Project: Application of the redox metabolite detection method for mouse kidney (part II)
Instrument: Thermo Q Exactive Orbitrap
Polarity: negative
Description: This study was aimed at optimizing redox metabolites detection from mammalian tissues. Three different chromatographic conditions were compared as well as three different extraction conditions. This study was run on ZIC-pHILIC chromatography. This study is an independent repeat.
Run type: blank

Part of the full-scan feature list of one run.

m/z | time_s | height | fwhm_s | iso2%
75.045 | 91 | 1.3e5 | 10 | -
275.140 | 91 | 1.2e5 | 7 | -
249.610 | 91 | 1.0e5 | 4 | -
265.164 | 91 | 9.9e4 | 10 | -
332.150 | 91 | 9.6e4 | 7 | -
624.316 | 91 | 9.4e4 | 7 | -
256.085 | 91 | 9.2e4 | 7 | -
330.135 | 91 | 9.2e4 | 3 | -
330.191 | 91 | 8.9e4 | 3 | -
237.028 | 91 | 8.3e4 | 7 | -
406.187 | 91 | 7.8e4 | 7 | -
345.183 | 91 | 7.1e4 | 4 | -
79.957 | 92 | 3.6e5 | 15 | -
207.114 | 92 | 3.4e5 | 87 | -
383.182 | 92 | 3.3e5 | 57 | -
326.125 | 92 | 2.0e5 | 47 | -
281.150 | 92 | 1.8e5 | 4 | -
346.166 | 92 | 1.6e5 | 6 | -
308.114 | 92 | 1.5e5 | 4 | -
467.240 | 92 | 1.3e5 | 6 | -
299.113 | 92 | 1.2e5 | 4 | -
166.041 | 92 | 1.2e5 | 7 | -
391.118 | 92 | 1.1e5 | 4 | -
619.337 | 92 | 1.1e5 | 4 | -
291.087 | 92 | 1.1e5 | 4 | -
380.172 | 92 | 1.0e5 | 4 | -
563.288 | 92 | 9.0e4 | 7 | -
360.145 | 92 | 8.8e4 | 12 | -
324.117 | 92 | 8.5e4 | 6 | -
354.156 | 92 | 7.3e4 | 6 | -
490.245 | 92 | 6.8e4 | 4 | -
237.151 | 93 | 9.7e4 | 4 | -
118.041 | 94 | 2.2e5 | 23 | -
131.071 | 94 | 1.8e5 | 6 | -
250.153 | 94 | 1.7e5 | 4 | -
141.092 | 94 | 1.6e5 | 10 | -
262.152 | 94 | 1.6e5 | 23 | -
343.175 | 94 | 1.3e5 | 4 | -
454.175 | 94 | 1.3e5 | 7 | -
297.145 | 94 | 1.2e5 | 12 | -
150.002 | 94 | 1.2e5 | 9 | -
325.141 | 94 | 1.1e5 | 4 | -
353.172 | 94 | 1.0e5 | 4 | -
324.172 | 94 | 9.8e4 | 4 | -
287.113 | 94 | 9.7e4 | 4 | -
236.104 | 94 | 9.5e4 | 4 | -
349.176 | 94 | 9.3e4 | 7 | -
227.129 | 94 | 8.0e4 | 4 | -
464.240 | 94 | 7.9e4 | 9 | -
430.187 | 94 | 7.7e4 | 6 | -
430.224 | 94 | 7.3e4 | 4 | -
286.145 | 94 | 7.1e4 | 7 | -
337.205 | 94 | 7.0e4 | 4 | -
307.130 | 95 | 1.6e5 | 7 | -
328.175 | 95 | 1.4e5 | 9 | -
336.145 | 95 | 1.4e5 | 4 | -
167.071 | 95 | 1.3e5 | 13 | -
179.083 | 95 | 1.2e5 | 6 | -
292.119 | 95 | 1.2e5 | 7 | -
265.119 | 95 | 1.1e5 | 3 | -
228.088 | 95 | 1.1e5 | 6 | -
245.138 | 95 | 1.0e5 | 4 | -
251.140 | 95 | 9.9e4 | 6 | -
275.113 | 95 | 8.9e4 | 4 | -
369.204 | 95 | 8.8e4 | 4 | -
339.327 | 95 | 8.5e4 | 7 | -
527.260 | 95 | 8.1e4 | 6 | -
472.219 | 95 | 7.9e4 | 6 | -
497.238 | 95 | 7.8e4 | 7 | -
257.137 | 95 | 7.1e4 | 6 | -
280.119 | 95 | 7.0e4 | 10 | -
327.163 | 95 | 6.9e4 | 4 | -
549.291 | 95 | 6.8e4 | 3 | -
358.141 | 95 | 6.7e4 | 7 | -
356.161 | 95 | 6.6e4 | 4 | -
333.134 | 97 | 1.5e5 | 4 | -
338.187 | 97 | 1.5e5 | 10 | -
250.108 | 97 | 1.4e5 | 4 | -
274.108 | 97 | 1.4e5 | 10 | -
398.216 | 97 | 1.3e5 | 7 | -
237.105 | 97 | 1.2e5 | 9 | -
239.103 | 97 | 1.2e5 | 10 | -
244.985 | 97 | 1.1e5 | 6 | -
320.150 | 97 | 1.0e5 | 4 | -
348.161 | 97 | 9.8e4 | 4 | -
276.096 | 97 | 8.0e4 | 6 | -
471.234 | 97 | 8.0e4 | 4 | -
330.190 | 97 | 7.7e4 | 4 | -
279.113 | 97 | 7.1e4 | 6 | -
284.267 | 98 | 4.1e5 | 28 | -
173.587 | 98 | 2.2e5 | 6 | -
170.028 | 98 | 1.6e5 | 6 | -
289.129 | 98 | 1.3e5 | 9 | -
184.961 | 98 | 1.3e5 | 25 | -
149.061 | 98 | 1.2e5 | 6 | -
393.177 | 98 | 1.2e5 | 9 | -
313.165 | 98 | 1.1e5 | 10 | -
229.108 | 98 | 1.0e5 | 4 | -
235.122 | 98 | 1.0e5 | 4 | -
417.179 | 98 | 1.0e5 | 4 | -
237.101 | 98 | 9.9e4 | 6 | -
309.280 | 98 | 8.5e4 | 4 | -
390.177 | 98 | 7.8e4 | 6 | -
352.196 | 98 | 7.5e4 | 3 | -
365.176 | 100 | 2.8e5 | 36 | -
192.070 | 100 | 2.6e5 | 73 | -
184.098 | 100 | 2.6e5 | 25 | -
237.144 | 100 | 2.0e5 | 9 | -
169.053 | 100 | 1.9e5 | 10 | -
172.142 | 100 | 1.7e5 | 6 | -
252.124 | 100 | 1.6e5 | 16 | -
242.118 | 100 | 1.6e5 | 4 | -
257.129 | 100 | 1.5e5 | 19 | -
113.024 | 100 | 1.5e5 | 13 | -
105.056 | 100 | 1.4e5 | 9 | -
341.151 | 100 | 1.2e5 | 6 | -
313.129 | 100 | 1.2e5 | 6 | -
399.204 | 100 | 1.1e5 | 4 | -
388.177 | 100 | 1.0e5 | 7 | -
332.177 | 100 | 1.0e5 | 12 | -
419.190 | 100 | 9.9e4 | 7 | -
270.252 | 100 | 9.5e4 | 12 | -
222.132 | 100 | 8.3e4 | 4 | -
240.131 | 100 | 8.2e4 | 4 | -
271.082 | 100 | 7.8e4 | 6 | -
79.957 | 101 | 4.4e5 | 17 | -
166.047 | 101 | 4.1e5 | 23 | -
139.938 | 101 | 3.9e5 | 15 | -
131.036 | 101 | 3.5e5 | 6 | -
189.092 | 101 | 3.4e5 | 16 | -
312.164 | 101 | 1.6e5 | 6 | -
250.124 | 101 | 1.5e5 | 15 | -
368.172 | 101 | 1.3e5 | 9 | -
390.192 | 101 | 1.3e5 | 12 | -
307.157 | 101 | 1.3e5 | 3 | -
144.038 | 101 | 1.1e5 | 6 | -
249.113 | 101 | 9.7e4 | 3 | -
369.203 | 101 | 8.9e4 | 3 | -
403.159 | 101 | 8.6e4 | 3 | -
353.200 | 101 | 7.5e4 | 6 | -
349.166 | 102 | 3.3e5 | 51 | -
305.170 | 102 | 2.8e5 | 11 | -
240.088 | 102 | 2.7e5 | 9 | -
294.135 | 102 | 2.3e5 | 17 | -
317.144 | 102 | 2.1e5 | 13 | -
205.160 | 102 | 1.7e5 | 20 | -
181.087 | 102 | 1.7e5 | 10 | -
258.098 | 102 | 1.4e5 | 4 | -
191.119 | 102 | 1.3e5 | 9 | -
221.082 | 102 | 1.3e5 | 11 | -
322.177 | 102 | 1.1e5 | 15 | -
346.166 | 102 | 1.1e5 | 10 | -
239.119 | 102 | 1.0e5 | 13 | -
237.610 | 102 | 9.8e4 | 7 | -
478.274 | 102 | 9.4e4 | 4 | -
279.143 | 102 | 8.8e4 | 7 | -
290.151 | 102 | 8.0e4 | 7 | -
486.234 | 102 | 7.7e4 | 6 | -
391.159 | 102 | 7.6e4 | 9 | -
498.260 | 102 | 7.5e4 | 4 | -
353.172 | 104 | 8.4e4 | 6 | -
193.087 | 104 | 4.1e5 | 102 | -
240.113 | 104 | 2.9e5 | 4 | -
211.098 | 104 | 2.8e5 | 13 | -
272.129 | 104 | 2.5e5 | 13 | -
154.942 | 104 | 2.4e5 | 6 | -
420.203 | 104 | 2.3e5 | 12 | -
249.610 | 104 | 2.0e5 | 11 | -
182.989 | 104 | 1.7e5 | 7 | -
238.073 | 104 | 1.3e5 | 10 | -
160.070 | 104 | 1.3e5 | 7 | -
283.256 | 104 | 1.3e5 | 6 | -
273.134 | 104 | 1.2e5 | 10 | -
323.151 | 104 | 9.6e4 | 3 | -
265.119 | 104 | 9.0e4 | 4 | -
344.135 | 104 | 8.7e4 | 4 | -
291.088 | 104 | 8.6e4 | 6 | -
300.075 | 104 | 8.0e4 | 4 | -
353.342 | 104 | 7.5e4 | 4 | -
444.199 | 104 | 7.5e4 | 7 | -
137.097 | 105 | 2.8e5 | 12 | -
170.574 | 105 | 2.0e5 | 10 | -
111.045 | 105 | 1.9e5 | 10 | -
312.172 | 105 | 1.8e5 | 9 | -
307.146 | 105 | 1.6e5 | 4 | -
313.129 | 105 | 1.5e5 | 4 | -
263.129 | 105 | 1.5e5 | 17 | -
275.140 | 105 | 1.3e5 | 6 | -
243.106 | 105 | 1.3e5 | 4 | -
249.124 | 105 | 1.3e5 | 13 | -
277.155 | 105 | 1.2e5 | 13 | -
359.171 | 105 | 1.2e5 | 3 | -
242.603 | 105 | 1.2e5 | 3 | -
99.045 | 105 | 1.2e5 | 9 | -
259.097 | 105 | 1.1e5 | 7 | -
331.155 | 105 | 1.0e5 | 3 | -
407.171 | 105 | 9.4e4 | 4 | -
262.108 | 105 | 8.2e4 | 9 | -
253.080 | 105 | 7.8e4 | 7 | -
236.174 | 105 | 7.8e4 | 9 | -
421.169 | 107 | 4.4e5 | 13 | -
214.108 | 107 | 3.6e5 | 102 | -
208.098 | 107 | 3.6e5 | 77 | -
147.066 | 107 | 3.5e5 | 16 | -
387.186 | 107 | 3.0e5 | 37 | -
155.035 | 107 | 2.9e5 | 19 | -
156.091 | 107 | 2.8e5 | 15 | -
220.117 | 107 | 2.7e5 | 6 | -
227.112 | 107 | 2.2e5 | 11 | -
112.040 | 107 | 2.2e5 | 15 | -
368.191 | 107 | 2.1e5 | 6 | -
136.948 | 107 | 2.0e5 | 13 | -
263.140 | 107 | 2.0e5 | 23 | -
212.129 | 107 | 2.0e5 | 41 | -
187.097 | 107 | 1.9e5 | 7 | -
367.358 | 107 | 1.8e5 | 32 | -
80.965 | 107 | 1.7e5 | 9 | -
211.117 | 107 | 1.7e5 | 17 | -
274.145 | 107 | 1.7e5 | 13 | -
281.150 | 107 | 1.6e5 | 6 | -
308.150 | 107 | 1.5e5 | 4 | -
315.164 | 107 | 1.5e5 | 10 | -
244.985 | 107 | 1.4e5 | 4 | -
307.130 | 107 | 1.3e5 | 6 | -
255.124 | 107 | 1.3e5 | 9 | -
381.374 | 107 | 1.3e5 | 6 | -
363.145 | 107 | 1.2e5 | 4 | -
241.119 | 107 | 1.2e5 | 7 | -
311.296 | 107 | 1.1e5 | 10 | -
228.095 | 107 | 1.1e5 | 4 | -
241.072 | 107 | 1.1e5 | 7 | -
265.163 | 107 | 1.1e5 | 9 | -
265.071 | 107 | 1.1e5 | 13 | -
338.160 | 107 | 1.0e5 | 4 | -
398.183 | 107 | 1.0e5 | 7 | -
257.102 | 107 | 1.0e5 | 4 | -
237.027 | 107 | 1.0e5 | 6 | -
251.139 | 107 | 1.0e5 | 4 | -
259.082 | 107 | 9.9e4 | 4 | -
379.148 | 107 | 9.7e4 | 4 | -
504.190 | 107 | 9.6e4 | 6 | -
313.165 | 107 | 9.4e4 | 4 | -
234.158 | 107 | 9.2e4 | 4 | -
334.166 | 107 | 8.8e4 | 4 | -
193.106 | 108 | 2.8e5 | 15 | -
144.111 | 108 | 2.3e5 | 19 | -
174.077 | 108 | 2.0e5 | 15 | -
194.082 | 108 | 1.9e5 | 29 | -
264.124 | 108 | 1.6e5 | 6 | -
224.083 | 108 | 1.6e5 | 6 | -
203.092 | 108 | 1.5e5 | 15 | -
250.153 | 108 | 1.5e5 | 6 | -
291.135 | 108 | 1.3e5 | 6 | -
285.134 | 108 | 1.3e5 | 6 | -
514.284 | 108 | 1.3e5 | 13 | -
342.156 | 108 | 1.3e5 | 6 | -
339.327 | 108 | 1.2e5 | 6 | -
233.118 | 108 | 1.1e5 | 3 | -
413.208 | 108 | 1.0e5 | 3 | -
391.118 | 108 | 9.9e4 | 6 | -
341.150 | 108 | 9.8e4 | 4 | -
471.216 | 108 | 9.3e4 | 6 | -
355.140 | 108 | 9.1e4 | 4 | -
271.145 | 108 | 8.9e4 | 3 | -
350.160 | 108 | 8.6e4 | 6 | -
305.212 | 108 | 8.6e4 | 4 | -
235.122 | 108 | 8.3e4 | 4 | -
454.175 | 108 | 7.4e4 | 9 | -
294.179 | 108 | 7.4e4 | 4 | -
385.198 | 108 | 7.3e4 | 4 | -
359.132 | 109 | 2.1e5 | 21 | -
297.243 | 109 | 1.4e5 | 17 | -
426.168 | 109 | 9.7e4 | 8 | -
321.107 | 110 | 2.7e5 | 31 | -
180.103 | 110 | 1.9e5 | 19 | -
206.100 | 110 | 1.6e5 | 6 | -
237.105 | 110 | 1.3e5 | 4 | -
420.170 | 110 | 1.3e5 | 4 | -
240.615 | 110 | 1.1e5 | 3 | -
237.223 | 110 | 1.0e5 | 4 | -
229.108 | 110 | 9.9e4 | 4 | -
336.146 | 110 | 8.9e4 | 4 | -
320.150 | 110 | 8.6e4 | 4 | -
239.159 | 110 | 8.2e4 | 6 | -
275.113 | 110 | 7.5e4 | 4 | -
166.048 | 111 | 4.1e5 | 9 | -
293.176 | 111 | 3.6e5 | 35 | -
172.061 | 111 | 3.5e5 | 16 | -
103.040 | 111 | 2.4e5 | 17 | -
225.077 | 111 | 2.2e5 | 5 | -
182.082 | 111 | 1.9e5 | 20 | -
145.102 | 111 | 1.8e5 | 6 | -
259.106 | 111 | 1.8e5 | 35 | -
223.028 | 111 | 1.7e5 | 13 | -
255.124 | 111 | 1.6e5 | 3 | -
459.327 | 111 | 1.5e5 | 7 | -
145.087 | 111 | 1.3e5 | 6 | -
157.070 | 111 | 1.2e5 | 6 | -
407.185 | 111 | 1.2e5 | 4 | -
401.146 | 111 | 9.3e4 | 3 | -
297.145 | 111 | 8.4e4 | 3 | -
416.208 | 111 | 8.1e4 | 3 | -
227.129 | 111 | 8.0e4 | 4 | -
345.182 | 111 | 7.4e4 | 3 | -
182.009 | 122 | 4.2e5 | 6 | -
103.040 | 122 | 3.4e5 | 7 | -
152.035 | 122 | 3.1e5 | 6 | -
410.966 | 122 | 1.5e5 | 4 | -
225.088 | 122 | 6.7e4 | 4 | -
288.058 | 123 | 4.4e5 | 3 | -
313.144 | 123 | 4.4e5 | 3 | -
218.130 | 123 | 4.3e5 | 10 | -
297.153 | 123 | 4.3e5 | 6 | -
155.569 | 123 | 4.2e5 | 6 | -
112.015 | 123 | 4.0e5 | 6 | -
147.066 | 123 | 4.0e5 | 10 | -
275.092 | 123 | 4.0e5 | 10 | -
88.040 | 123 | 3.6e5 | 6 | -
168.067 | 123 | 3.6e5 | 35 | -
182.082 | 123 | 3.5e5 | 7 | -
235.108 | 123 | 3.4e5 | 6 | -
267.233 | 123 | 3.4e5 | 7 | -
228.205 | 123 | 3.2e5 | 7 | -
164.582 | 123 | 2.2e5 | 7 | -
199.061 | 123 | 2.2e5 | 7 | -
254.221 | 123 | 2.2e5 | 9 | -
230.118 | 123 | 2.2e5 | 6 | -
256.086 | 123 | 2.1e5 | 4 | -
271.096 | 123 | 2.1e5 | 3 | -
183.066 | 123 | 1.7e5 | 19 | -
142.051 | 123 | 1.5e5 | 6 | -
299.153 | 123 | 1.4e5 | 6 | -
240.132 | 123 | 1.3e5 | 4 | -
252.616 | 124 | 1.7e5 | 4 | -
280.621 | 124 | 1.7e5 | 6 | -
390.204 | 125 | 4.5e5 | 23 | -
145.051 | 125 | 4.5e5 | 7 | -
269.248 | 125 | 4.5e5 | 19 | -
310.130 | 125 | 4.2e5 | 32 | -
154.094 | 125 | 4.2e5 | 7 | -
189.092 | 125 | 4.2e5 | 10 | -
237.140 | 125 | 4.1e5 | 11 | -
234.106 | 125 | 4.1e5 | 3 | -
156.091 | 125 | 3.9e5 | 15 | -
244.134 | 125 | 3.9e5 | 13 | -
246.057 | 125 | 3.8e5 | 7 | -
252.135 | 125 | 3.5e5 | 22 | -
158.082 | 125 | 3.4e5 | 35 | -
153.103 | 125 | 3.4e5 | 9 | -
108.082 | 125 | 3.4e5 | 7 | -
211.097 | 125 | 3.3e5 | 6 | -
172.062 | 125 | 3.2e5 | 35 | -
409.214 | 125 | 3.1e5 | 10 | -
339.172 | 125 | 3.0e5 | 9 | -
356.172 | 125 | 3.0e5 | 6 | -
137.097 | 125 | 2.9e5 | 7 | -
349.166 | 125 | 2.7e5 | 24 | -
225.077 | 125 | 2.7e5 | 3 | -
181.062 | 125 | 2.6e5 | 35 | -
200.174 | 125 | 2.5e5 | 34 | -
368.191 | 125 | 2.5e5 | 4 | -
249.611 | 125 | 2.5e5 | 4 | -
241.108 | 125 | 2.3e5 | 4 | -
365.175 | 125 | 2.3e5 | 10 | -
343.166 | 125 | 2.3e5 | 19 | -
397.213 | 125 | 2.3e5 | 11 | -
271.119 | 125 | 2.2e5 | 15 | -
261.098 | 125 | 2.2e5 | 4 | -
426.168 | 125 | 2.2e5 | 3 | -
351.145 | 125 | 2.2e5 | 9 | -
420.203 | 125 | 2.1e5 | 12 | -
170.574 | 125 | 2.1e5 | 10 | -
229.072 | 125 | 2.1e5 | 10 | -
248.054 | 125 | 2.1e5 | 5 | -
167.071 | 125 | 1.9e5 | 15 | -
358.166 | 125 | 1.9e5 | 9 | -
237.144 | 125 | 1.9e5 | 13 | -
393.177 | 125 | 1.8e5 | 4 | -
242.220 | 125 | 1.8e5 | 7 | -
181.069 | 125 | 1.8e5 | 6 | -
228.088 | 125 | 1.8e5 | 4 | -
351.160 | 125 | 1.7e5 | 10 | -
335.150 | 125 | 1.7e5 | 23 | -
317.124 | 125 | 1.7e5 | 4 | -
326.140 | 125 | 1.7e5 | 7 | -
225.186 | 125 | 1.7e5 | 6 | -
263.140 | 125 | 1.6e5 | 15 | -
276.132 | 125 | 1.6e5 | 19 | -
331.267 | 125 | 1.6e5 | 8 | -
659.302 | 125 | 1.5e5 | 12 | -
315.164 | 125 | 1.5e5 | 7 | -
297.243 | 125 | 1.5e5 | 4 | -
471.250 | 125 | 1.5e5 | 10 | -
316.155 | 125 | 1.4e5 | 4 | -
422.219 | 125 | 1.4e5 | 22 | -
288.171 | 125 | 1.4e5 | 6 | -
286.629 | 125 | 1.3e5 | 6 | -
239.103 | 125 | 1.3e5 | 7 | -
291.135 | 125 | 1.3e5 | 4 | -
289.129 | 125 | 1.3e5 | 4 | -
